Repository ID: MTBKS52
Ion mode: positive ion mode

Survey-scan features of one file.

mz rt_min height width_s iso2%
562.548 15.29 2.6e1 5 -
167.996 15.29 1.7e1 6 -
485.285 15.29 1.1e1 3 -
585.215 15.29 4.1e0 4 -
620.613 15.30 2.4e1 6 -
484.486 15.30 1.5e1 3 -
576.557 15.31 2.9e1 10 -
146.988 15.31 2.0e1 3 -
528.536 15.31 1.3e1 3 -
607.611 15.31 1.7e1 4 -
532.491 15.31 1.6e1 6 -
600.561 15.31 1.6e1 6 -
570.593 15.31 1.1e1 3 -
102.012 15.31 9.3e0 3 -
673.658 15.31 8.1e0 4 -
548.528 15.32 2.8e1 4 -
594.604 15.32 2.7e1 5 -
534.514 15.32 2.4e1 8 -
102.126 15.32 1.9e1 6 -
167.992 15.32 1.8e1 4 -
178.996 15.32 1.5e1 5 -
101.968 15.32 1.2e1 12 -
512.518 15.33 1.7e1 3 -
628.593 15.33 1.3e1 4 -
928.241 15.33 9.1e0 4 -
682.623 15.33 8.1e0 2 -
521.497 15.34 1.3e1 6 -
704.692 15.34 1.2e1 3 -
112.116 15.34 1.1e1 7 -
664.658 15.34 1.1e1 6 -
138.983 15.35 3.0e1 7 -
620.604 15.35 2.2e1 4 -
575.542 15.35 1.1e1 4 -
495.477 15.35 1.0e1 5 -
124.967 15.35 1.0e1 4 -
179.002 15.35 7.1e0 6 -
552.557 15.36 3.2e1 8 -
498.499 15.36 2.0e1 3 -
520.492 15.36 1.9e1 5 -
109.520 15.36 1.2e1 7 -
113.524 15.36 1.1e1 6 -
708.714 15.36 8.1e0 4 -
131.539 15.36 5.2e0 4 -
566.574 15.36 2.9e1 15 -
606.612 15.36 2.7e1 3 -
522.512 15.37 3.1e1 13 -
286.919 15.37 2.7e1 5 -
496.484 15.37 2.2e1 3 -
674.668 15.37 1.6e1 3 -
481.461 15.37 6.1e0 5 -
338.352 15.38 3.3e1 8 -
580.587 15.38 2.8e1 4 -
508.487 15.38 2.5e1 6 -
494.470 15.38 1.9e1 5 -
649.667 15.38 1.1e1 3 -
165.994 15.39 3.8e1 8 -
156.995 15.39 1.7e1 8 -
111.279 15.39 6.1e0 4 -
554.573 15.40 3.1e1 9 -
592.591 15.40 2.8e1 4 -
636.655 15.40 2.8e1 8 -
546.516 15.40 2.5e1 5 -
634.634 15.40 2.4e1 5 -
539.537 15.40 2.0e1 4 -
547.510 15.40 1.4e1 6 -
532.498 15.40 1.3e1 4 -
550.544 15.41 3.5e1 5 -
142.996 15.41 3.5e1 9 -
497.505 15.41 1.3e1 4 -
354.944 15.41 1.1e1 5 -
302.906 15.42 1.1e1 6 -
570.606 15.42 1.0e1 3 -
647.622 15.42 1.0e1 5 -
596.618 15.42 2.3e1 4 -
633.625 15.42 2.0e1 6 -
632.632 15.42 1.9e1 5 -
927.273 15.42 1.5e1 3 -
484.487 15.42 1.3e1 4 -
591.572 15.42 1.3e1 4 -
314.282 15.42 9.9e0 3 -
466.466 15.42 8.1e0 5 -
602.569 15.43 2.6e1 4 -
137.968 15.43 1.5e1 6 -
514.532 15.43 1.0e1 4 -
282.910 15.43 9.0e0 5 -
240.894 15.43 8.1e0 4 -
608.622 15.44 3.3e1 11 -
546.507 15.44 1.7e1 4 -
137.972 15.44 1.4e1 4 -
454.443 15.44 9.1e0 4 -
450.389 15.44 8.1e0 6 -
105.954 15.44 7.1e0 6 -
536.530 15.45 3.5e1 7 -
113.520 15.45 1.3e1 11 -
485.295 15.45 1.2e1 2 -
131.535 15.45 5.1e0 4 -
562.549 15.46 3.7e1 3 -
576.563 15.46 3.3e1 14 -
146.982 15.46 2.1e1 5 -
638.669 15.46 1.6e1 3 -
